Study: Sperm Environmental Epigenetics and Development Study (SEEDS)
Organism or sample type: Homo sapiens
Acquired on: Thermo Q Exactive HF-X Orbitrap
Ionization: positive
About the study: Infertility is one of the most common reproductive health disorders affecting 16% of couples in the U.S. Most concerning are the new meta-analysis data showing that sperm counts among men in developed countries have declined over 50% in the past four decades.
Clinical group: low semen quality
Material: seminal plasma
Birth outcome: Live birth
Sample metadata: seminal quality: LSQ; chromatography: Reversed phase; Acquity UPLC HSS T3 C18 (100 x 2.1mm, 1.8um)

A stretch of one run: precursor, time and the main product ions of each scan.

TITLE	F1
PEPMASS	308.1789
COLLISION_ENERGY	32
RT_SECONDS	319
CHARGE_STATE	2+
137.0462:100
290.1687:50
308.1778:46
84.0809:41
299.1709:31
332.2270:28
285.1760:24
267.1668:18
290.6714:17
276.1693:14
267.6616:13
443.2891:13
277.1733:11
255.1787:11
152.0577:10
461.2967:9
299.6772:9
276.6655:8
199.1458:8
262.8925:8
110.0718:7
416.2744:7
156.0791:7
350.2296:7
285.6763:7
286.1839:6
99.1463:6
263.1757:5
56.2537:5
137.0671:4
$$$$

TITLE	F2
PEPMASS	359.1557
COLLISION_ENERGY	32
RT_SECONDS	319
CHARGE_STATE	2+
129.1017:100
184.0919:93
433.2052:75
84.0812:58
86.0965:57
201.1245:52
84.0447:49
88.0394:41
110.0712:39
302.8021:38
228.0802:35
215.7349:29
317.8356:24
316.4996:23
54.1151:22
111.3087:21
$$$$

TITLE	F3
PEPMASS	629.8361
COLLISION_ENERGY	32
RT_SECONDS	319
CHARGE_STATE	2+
607.8409:100
110.0714:99
129.1026:95
729.6461:93
147.0765:89
717.6392:73
201.1230:68
729.9799:65
717.9725:65
183.1137:65
173.1288:63
707.6362:59
130.0496:58
187.1452:52
608.3411:51
136.0761:47
703.6370:46
296.1986:39
101.0711:37
157.0969:36
711.6409:35
723.6418:34
128.1067:32
689.6335:27
707.9667:26
185.0914:26
216.0982:26
195.0879:24
767.3459:24
723.9733:24
105.0655:24
599.3459:22
547.4921:20
711.9622:19
110.0967:19
703.9370:18
$$$$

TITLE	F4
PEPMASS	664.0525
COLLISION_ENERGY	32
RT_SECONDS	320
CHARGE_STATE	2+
110.0716:100
664.0586:71
129.1025:68
655.2992:30
659.5556:23
654.8006:23
136.0761:22
120.0810:19
659.0554:18
658.8003:18
147.0762:17
659.2964:17
319.1374:16
659.7951:15
650.5397:15
101.0706:14
130.0492:12
655.0597:12
655.8054:12
240.1329:12
650.2960:10
654.2985:10
650.7815:10
611.2997:9
646.2780:9
647.2985:9
235.1191:8
130.1065:8
371.2069:8
643.0266:8
651.3013:8
167.0918:7
618.5396:7
618.7709:7
156.0777:7
221.1005:7
$$$$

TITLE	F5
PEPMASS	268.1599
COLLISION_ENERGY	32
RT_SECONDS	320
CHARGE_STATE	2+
259.7041:100
245.1589:90
112.1117:86
250.6976:69
120.0815:46
84.0805:44
259.2065:38
222.1555:34
213.1515:34
302.7748:32
509.0497:28
81.0700:27
76.9269:25
427.8773:25
62.8620:24
$$$$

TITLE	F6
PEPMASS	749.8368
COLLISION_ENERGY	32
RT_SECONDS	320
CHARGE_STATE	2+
136.0758:100
749.8389:64
221.0924:30
216.0982:25
129.1024:19
193.0818:18
1091.4973:17
741.3228:16
653.8024:14
350.1329:14
303.1298:13
355.1627:12
697.3213:11
740.8451:10
240.1355:10
106.0503:10
1178.5490:9
239.1505:9
175.0722:9
1149.5667:8
337.1506:8
465.1646:8
732.3321:8
187.0722:8
408.1760:8
105.0663:8
697.8050:7
688.3046:7
639.7983:7
226.1199:7
1092.5161:7
119.0500:7
878.4222:7
272.1258:7
148.0751:7
181.0627:6
$$$$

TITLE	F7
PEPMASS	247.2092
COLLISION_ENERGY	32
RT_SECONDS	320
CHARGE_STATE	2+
238.6961:100
365.2836:34
112.1120:28
85.0285:28
239.1966:26
84.0807:24
247.2124:22
58.0653:19
184.9117:17
165.0549:14
232.9256:13
84.0437:13
84.9596:11
366.2854:10
86.0318:10
218.9558:9
210.1657:9
130.1135:7
200.9428:7
275.2011:7
123.0445:7
188.1011:7
233.0301:6
214.9197:6
202.0862:6
158.9279:6
79.7464:5
130.6366:5
$$$$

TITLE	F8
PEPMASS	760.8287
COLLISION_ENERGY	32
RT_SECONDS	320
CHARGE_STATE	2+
760.8329:100
136.0759:27
487.1483:6
221.0923:6
529.2244:5
751.8231:4
430.1584:4
752.3289:3
148.0764:3
1056.4974:3
644.2524:3
193.0947:3
586.2659:3
129.1027:2
900.4062:2
708.3215:2
1171.5021:2
550.2686:2
119.0493:2
665.2897:2
216.1005:2
355.1661:2
511.2163:2
110.0715:2
1172.5355:2
528.7493:2
743.3228:2
187.0730:2
752.7940:2
324.1657:2
478.2774:2
415.1588:2
708.8105:2
465.1661:2
851.3669:2
435.2390:2
$$$$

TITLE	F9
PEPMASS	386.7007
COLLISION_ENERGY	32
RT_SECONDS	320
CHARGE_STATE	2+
243.0830:100
319.4861:93
57.8334:90
131.5119:80
72.0812:79
148.8418:73
$$$$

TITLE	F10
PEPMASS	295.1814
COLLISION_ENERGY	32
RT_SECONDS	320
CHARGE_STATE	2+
129.1025:100
74.0602:77
84.0445:51
72.0809:41
240.1346:34
118.0864:28
84.0810:28
295.1811:24
56.0498:21
86.0966:20
203.1033:18
359.2686:17
371.2290:15
488.3104:14
286.1745:9
272.1771:9
353.2172:9
222.1245:9
185.0921:8
258.1449:8
231.0976:8
140.0698:7
231.1702:7
470.3002:6
197.1639:6
472.2819:6
102.0551:5
454.2677:5
270.1833:5
130.1063:4
168.0651:4
335.2087:4
255.6506:4
222.6461:4
224.1755:4
242.1870:4
$$$$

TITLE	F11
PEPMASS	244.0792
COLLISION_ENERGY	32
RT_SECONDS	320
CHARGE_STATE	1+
244.0771:100
226.0702:11
198.1095:7
229.9286:5
85.0281:4
181.9163:3
$$$$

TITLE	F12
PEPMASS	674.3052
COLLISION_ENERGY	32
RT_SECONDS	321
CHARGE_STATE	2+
129.1020:100
110.0712:96
101.0704:38
892.0529:35
216.0986:30
168.1025:30
136.0741:28
193.0813:27
594.8280:22
327.1319:21
302.7607:19
363.1616:18
147.0771:18
240.1364:17
655.8456:17
$$$$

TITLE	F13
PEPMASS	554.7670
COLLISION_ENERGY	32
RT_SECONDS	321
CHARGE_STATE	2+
136.0757:100
110.0717:94
129.1029:53
84.0808:43
84.0447:39
86.0963:39
203.2236:33
554.7734:28
101.0709:23
129.1392:19
221.0940:17
544.2469:16
240.1347:14
546.2625:12
112.1110:12
147.0775:12
193.0977:11
129.0680:9
187.1431:9
102.0560:9
544.4697:9
361.2057:9
496.2306:9
526.2625:8
119.0490:8
120.0817:8
111.9731:8
139.0894:8
219.1131:7
156.0786:7
445.1840:7
204.0684:7
$$$$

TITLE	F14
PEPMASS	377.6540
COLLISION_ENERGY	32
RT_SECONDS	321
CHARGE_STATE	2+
363.6566:100
70.0652:99
110.0715:42
270.6153:40
235.1197:31
364.1569:27
187.0902:27
86.0963:24
540.2314:21
155.1182:18
74.0057:17
286.0971:17
315.1292:13
166.0616:12
298.6028:11
271.1208:8
189.1055:8
142.0686:8
286.6006:8
269.6063:8
346.1190:7
162.1036:6
84.0809:6
241.0746:6
395.1405:6
221.0785:6
443.1740:6
629.2573:5
86.0061:5
266.6051:5
377.6587:5
307.1131:5
60.0449:5
236.1236:5
98.0599:5
129.1028:4
$$$$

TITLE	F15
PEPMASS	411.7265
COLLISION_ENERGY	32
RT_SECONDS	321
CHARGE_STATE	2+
72.0811:100
110.0713:43
129.1030:35
86.0963:30
84.0800:28
344.1986:25
476.5821:25
186.1235:20
84.0453:18
147.0770:17
443.5621:16
202.5793:14
127.0841:14
222.3391:12
67.2611:11
$$$$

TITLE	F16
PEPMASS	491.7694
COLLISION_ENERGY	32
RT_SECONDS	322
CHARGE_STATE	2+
86.0964:100
110.0716:80
70.0654:72
129.1026:65
72.0805:57
84.0449:53
116.0713:48
84.0807:37
102.0552:30
101.0709:27
477.2405:24
187.1441:23
545.2573:22
504.2364:19
129.0675:14
156.0771:12
576.2992:12
197.1302:12
954.1725:12
226.1166:11
240.1368:10
266.9575:10
105.0656:10
260.8721:10
154.0103:9
216.1017:9
147.0756:9
$$$$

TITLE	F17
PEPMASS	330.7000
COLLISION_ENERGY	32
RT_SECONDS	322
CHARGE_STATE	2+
129.1024:100
74.0601:83
90.0551:70
72.0809:69
272.1784:66
84.0445:47
84.0808:38
203.1027:38
86.0965:24
240.1345:22
430.3038:20
272.6799:20
231.0977:18
472.2789:18
56.0498:18
263.1732:17
330.6989:17
371.2279:14
140.0705:14
313.2598:13
454.2664:12
185.0926:11
571.3528:11
258.1451:11
197.1633:9
168.0659:9
559.3441:9
183.1484:9
189.1229:9
185.1664:7
102.0549:7
353.2197:7
224.1764:7
359.1911:6
341.2554:6
442.2998:6
$$$$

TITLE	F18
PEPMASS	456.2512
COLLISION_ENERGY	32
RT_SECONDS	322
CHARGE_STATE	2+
201.1236:100
110.0715:54
456.2510:52
86.0965:31
229.1183:14
129.1024:14
266.1612:14
248.1580:12
88.0394:11
183.1130:9
683.3852:9
141.1024:8
385.2213:8
447.2463:7
87.0554:7
84.0809:7
156.1018:7
342.1960:6
447.7432:6
202.1273:6
251.1502:6
569.3391:5
343.1609:5
158.0926:5
398.7378:5
186.0876:5
564.3222:4
120.0653:4
498.3044:4
322.1884:4
436.2304:4
414.1988:4
184.0956:3
70.0290:3
138.0921:3
405.7245:3
$$$$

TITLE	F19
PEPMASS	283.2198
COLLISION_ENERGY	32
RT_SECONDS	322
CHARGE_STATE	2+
285.0102:100
283.2199:80
274.6989:78
301.0577:70
257.1705:46
265.6848:35
266.1775:28
112.1125:28
58.0657:20
268.9848:20
275.2065:16
235.1760:15
267.0084:14
268.9240:14
508.3769:11
248.1658:11
98.5949:11
286.0093:10
274.2183:10
491.3141:10
302.7616:10
95.0849:9
69.0707:9
84.0810:9
366.1680:8
260.5639:8
$$$$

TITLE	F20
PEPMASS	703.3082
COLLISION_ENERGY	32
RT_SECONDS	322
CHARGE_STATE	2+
185.0926:100
213.0867:54
193.0823:43
101.0710:31
216.0974:31
129.1023:28
954.4581:25
385.1349:23
175.0719:18
106.0505:17
303.1294:16
244.1320:16
456.2090:16
110.0721:15
240.1365:15
855.3868:15
226.1204:14
102.0550:14
128.0712:13
484.2054:13
628.7881:12
672.3015:11
145.0612:11
229.0827:11
576.2692:11
239.1508:11
629.2999:11
1169.5227:10
355.1581:10
1041.4862:10
198.0883:9
750.3511:9
663.3022:9
438.2002:9
187.1093:9
105.0660:9
$$$$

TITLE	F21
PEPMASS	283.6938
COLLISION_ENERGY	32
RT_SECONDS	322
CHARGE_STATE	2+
274.6961:100
257.1700:69
301.0590:69
265.6821:55
266.1762:53
275.1990:39
112.1125:37
286.0103:35
302.0594:24
58.0656:24
268.9828:22
257.6730:20
248.1636:15
110.0726:14
84.0806:13
72.0809:12
129.1414:12
268.9232:11
172.6092:11
213.1654:10
274.2166:9
267.0034:9
216.6485:9
$$$$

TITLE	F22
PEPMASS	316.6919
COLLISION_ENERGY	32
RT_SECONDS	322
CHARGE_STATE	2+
152.0573:100
298.6823:72
84.0813:67
307.6846:66
285.1812:40
299.1877:38
352.2506:33
302.0641:31
316.6951:30
78.1550:30
107.1395:28
445.3149:28
173.1292:28
482.5634:27
362.8793:27
116.0718:25
$$$$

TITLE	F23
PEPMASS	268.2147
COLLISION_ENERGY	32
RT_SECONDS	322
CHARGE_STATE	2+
268.2176:100
259.7014:59
112.1123:43
250.6950:42
84.0804:36
134.0961:35
110.0708:32
81.0695:31
253.8800:29
58.0655:29
213.0972:24
251.1956:22
156.0743:22
81.5655:20
332.8840:20
71.1112:17
$$$$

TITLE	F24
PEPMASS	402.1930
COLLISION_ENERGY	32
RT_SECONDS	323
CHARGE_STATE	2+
129.1024:100
110.0717:87
72.0809:70
152.0699:40
86.0965:37
84.0808:37
84.0448:36
130.0498:28
251.1406:26
404.8870:24
147.0772:23
443.2244:18
476.2546:14
443.5634:13
110.0239:12
339.4997:12
399.2042:11
279.1353:11
370.1796:11
187.1108:10
312.1693:10
397.9430:10
157.0998:10
217.9083:8
129.6419:8
98.0245:8
112.0880:8
152.0475:7
235.1473:7
126.7952:7
62.8696:7
83.0607:7
150.6481:7
56.0128:7
$$$$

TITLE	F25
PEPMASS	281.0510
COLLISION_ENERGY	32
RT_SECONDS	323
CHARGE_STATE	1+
281.0476:100
266.9991:66
265.0211:44
72.0808:30
238.9524:27
250.1871:25
73.0471:24
248.9664:22
266.9337:15
91.0574:12
208.8837:12
120.0802:9
$$$$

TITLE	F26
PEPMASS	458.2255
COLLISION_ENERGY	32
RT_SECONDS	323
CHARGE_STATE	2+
201.1235:100
110.0715:85
202.1263:59
86.0964:52
129.1025:30
203.1288:24
84.0811:21
111.0743:18
88.0395:16
266.1635:15
229.1187:13
267.1633:12
72.0809:12
448.7454:11
141.1022:11
686.3888:10
87.0996:10
156.1020:9
685.3813:9
248.1558:9
183.1127:9
87.0552:9
230.1211:8
249.1594:8
84.0441:7
231.1237:7
449.2397:7
386.2242:6
684.3732:6
130.1061:6
400.2434:6
158.0914:6
70.0289:6
387.2202:6
74.0598:5
571.3311:5
$$$$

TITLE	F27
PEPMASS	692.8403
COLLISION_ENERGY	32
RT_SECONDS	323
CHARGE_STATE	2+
613.8281:100
626.8387:72
614.3241:54
110.0719:43
129.1021:38
627.3320:34
110.0966:15
185.0910:12
683.8110:11
684.3122:10
688.3143:10
680.1007:9
126.0559:9
658.3482:9
669.3399:8
877.7440:8
332.1472:8
138.0529:8
222.1288:8
442.9721:7
156.0746:7
147.0751:7
$$$$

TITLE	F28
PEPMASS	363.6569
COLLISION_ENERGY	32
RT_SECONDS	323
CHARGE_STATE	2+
110.0717:100
84.0444:89
359.6676:72
84.0808:69
129.1023:60
70.0655:55
156.0777:53
72.0809:35
315.1922:34
195.0856:31
86.0964:28
297.1851:27
102.0552:27
344.8566:26
60.0446:25
350.8427:24
167.0932:23
221.1032:23
307.8330:23
351.1671:23
140.7336:19
67.2288:18
$$$$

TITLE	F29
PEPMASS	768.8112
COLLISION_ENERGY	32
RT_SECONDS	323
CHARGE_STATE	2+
110.0716:100
129.1024:82
695.3654:46
147.0757:46
695.8601:29
638.8214:28
130.0500:26
639.3257:24
606.8232:23
759.3785:22
260.1619:20
607.3165:17
533.7868:17
759.8831:17
762.7054:17
686.3548:16
762.3789:15
524.7803:14
486.2656:14
718.8646:13
837.4071:13
216.1340:13
686.8513:13
269.1223:12
239.1530:11
974.4733:11
760.3749:11
629.8147:9
1061.4968:9
750.3488:9
639.8104:9
630.3201:9
1178.5825:9
487.7486:8
312.1700:8
514.2570:8
$$$$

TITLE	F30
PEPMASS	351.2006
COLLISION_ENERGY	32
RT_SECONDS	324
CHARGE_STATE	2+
274.1871:100
186.1238:89
72.0809:59
488.2826:34
175.1193:34
169.0973:20
389.2148:19
141.1021:19
334.1741:19
127.0868:18
214.1180:18
88.0394:12
275.1907:10
110.0715:8
257.1622:8
87.0557:8
251.1375:7
152.0714:7
142.0986:7
334.6741:6
158.0932:6
187.1082:6
489.2817:6
70.0653:6
171.1502:4
116.0711:4
115.0870:4
390.2195:3
112.0878:3
215.1036:3
313.1728:3
274.2565:3
55.0545:3
186.0852:3
597.3338:3
60.0556:3
$$$$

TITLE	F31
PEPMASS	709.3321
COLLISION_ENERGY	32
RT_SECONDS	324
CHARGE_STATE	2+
687.3415:100
686.8473:94
687.8384:36
327.1293:14
129.1023:12
576.3123:12
691.3387:10
270.1079:9
678.3347:9
947.4916:9
328.1148:8
477.2431:8
709.3274:7
819.4313:7
684.0855:6
242.1136:6
101.0711:5
552.2928:5
271.0909:5
677.8438:5
355.1657:5
381.1771:5
240.1341:4
363.1660:4
678.8265:4
128.0695:4
684.3386:4
239.1506:4
243.0981:4
216.0978:3
692.3323:3
948.4774:3
187.1079:3
390.2115:3
113.0713:3
226.1234:3
$$$$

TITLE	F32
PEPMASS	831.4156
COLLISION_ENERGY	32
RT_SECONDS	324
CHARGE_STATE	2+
831.4073:100
186.1239:12
822.8953:10
450.1961:8
617.8124:7
823.3956:7
214.1186:4
618.3112:4
169.0969:3
701.8401:3
141.1023:3
721.3597:3
822.3995:2
767.3893:2
1212.6460:2
823.8954:2
129.1022:2
378.2131:2
127.0867:2
767.8828:2
702.3330:2
814.3939:2
462.2070:2
1213.6263:1
758.3837:1
744.3841:1
451.1977:1
239.1505:1
808.9128:1
941.4667:1
609.2949:1
147.0764:1
809.4088:1
749.8698:1
758.8661:1
207.8302:1
$$$$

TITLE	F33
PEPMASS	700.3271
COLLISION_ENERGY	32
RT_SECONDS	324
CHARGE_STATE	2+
678.3318:100
678.8312:53
486.2671:45
381.1767:29
363.1660:23
252.1340:21
239.1504:16
691.3372:16
576.3110:15
819.4327:12
947.4933:12
129.1023:11
236.1027:8
477.2442:7
425.1664:7
187.1074:7
407.1555:6
355.1639:6
215.1031:6
101.0714:5
226.1204:5
337.1524:5
264.0980:5
389.1451:4
930.4575:4
357.2275:4
240.1351:4
216.0981:4
256.1766:4
115.0864:4
241.1297:4
112.0879:4
948.4893:4
385.2172:4
382.1749:3
669.8199:3
$$$$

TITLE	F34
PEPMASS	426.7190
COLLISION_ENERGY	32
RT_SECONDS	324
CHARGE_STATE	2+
72.0808:100
86.0964:98
110.0716:95
223.1079:58
129.1021:39
70.0657:38
84.0445:37
186.1239:35
136.0754:35
127.0869:31
447.2293:29
84.0807:28
87.0555:27
156.0771:26
130.0500:25
129.0665:20
670.3416:20
670.8369:19
147.0767:19
141.1037:18
152.0709:13
187.1081:12
101.0718:12
99.0918:11
369.6776:10
447.5576:10
60.0449:10
383.6782:10
214.1187:9
83.0602:9
169.0984:9
251.1427:8
112.0868:8
394.1715:8
418.1690:8
602.3101:8
$$$$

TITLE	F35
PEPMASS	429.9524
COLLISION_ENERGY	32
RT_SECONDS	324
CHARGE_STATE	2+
72.0809:100
186.1236:70
129.0662:39
110.0717:31
86.0964:31
84.0809:30
127.0869:30
187.1270:29
84.0444:29
88.0393:24
129.1018:23
87.0552:23
214.1203:19
169.0969:18
130.0496:16
147.0768:15
201.1243:15
141.1021:14
152.0705:13
70.0289:13
470.2487:13
99.0911:12
215.1227:12
424.5616:11
70.0654:11
73.0843:10
251.1404:9
479.2149:8
83.0606:8
101.0717:7
112.0877:6
239.1494:6
497.6117:6
315.1965:6
98.0239:6
395.1993:5
$$$$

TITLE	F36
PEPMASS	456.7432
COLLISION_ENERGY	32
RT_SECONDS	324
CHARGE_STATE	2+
201.1235:100
110.0714:56
86.0967:35
229.1183:19
129.1026:14
248.1585:14
266.1624:13
683.3753:11
183.1124:11
88.0394:11
202.1260:10
385.2194:10
141.1026:8
87.0553:8
84.0810:7
447.2446:6
156.1022:6
251.1502:6
342.1955:5
343.1634:5
186.0873:5
564.3210:5
158.0934:4
201.0802:4
447.7458:4
569.3397:4
120.0657:4
436.2274:4
138.0915:4
498.3052:3
684.3879:3
322.1935:3
565.3239:3
405.7321:3
74.0599:3
70.0292:3
$$$$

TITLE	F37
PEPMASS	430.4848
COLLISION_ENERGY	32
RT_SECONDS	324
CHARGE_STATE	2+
72.0810:100
110.0717:52
129.0671:47
129.1022:44
84.0810:43
186.1239:40
86.0965:37
84.0444:37
88.0395:35
127.0873:31
201.1252:27
470.2391:27
87.0556:26
424.5594:26
141.1026:20
70.0288:17
315.1989:16
152.0714:16
470.7441:15
147.0769:14
130.0508:14
169.0983:14
112.0870:13
424.8940:13
418.8893:13
214.1210:12
83.0602:9
101.0706:9
156.0778:8
99.0919:8
100.0754:8
302.7609:8
133.0613:7
187.1276:7
238.1202:7
485.2112:7
$$$$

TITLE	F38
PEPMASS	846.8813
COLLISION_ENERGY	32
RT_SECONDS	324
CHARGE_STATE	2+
846.8794:100
838.3726:84
795.8726:62
186.1239:60
796.3703:53
838.8713:48
837.8814:33
829.3745:32
214.1182:26
832.3737:22
831.8793:22
828.8741:19
765.3459:18
780.8748:17
796.8644:17
129.1020:16
786.8714:15
823.3850:14
787.3739:14
169.0971:14
765.8342:14
774.3488:14
829.8511:14
482.1393:12
781.3636:11
141.1023:11
239.1532:11
127.0865:10
566.7311:10
822.8717:10
741.3303:10
824.8901:10
695.2850:9
812.4188:9
774.8485:9
1132.4479:9
$$$$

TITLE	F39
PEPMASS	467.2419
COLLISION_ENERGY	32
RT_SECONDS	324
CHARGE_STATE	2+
110.0716:100
467.2411:90
129.1028:76
72.0808:56
84.0809:48
84.0448:45
461.5738:33
86.0972:23
101.0715:22
105.0664:21
461.2465:20
201.1221:20
477.2405:19
147.0777:15
407.7165:14
461.9040:13
239.1504:13
266.1658:12
456.2251:12
302.8015:12
308.9345:12
70.0657:11
280.9413:11
154.0517:11
408.2200:11
181.0618:10
75.6920:9
119.5283:9
$$$$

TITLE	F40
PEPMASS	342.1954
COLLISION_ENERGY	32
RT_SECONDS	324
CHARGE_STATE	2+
110.0711:100
342.1974:50
88.0394:47
86.0968:43
129.1031:39
84.0811:36
251.1484:31
158.0940:30
302.8171:27
87.0564:21
290.1692:20
72.0812:19
70.0289:18
120.0680:15
230.1960:14
100.9362:13
$$$$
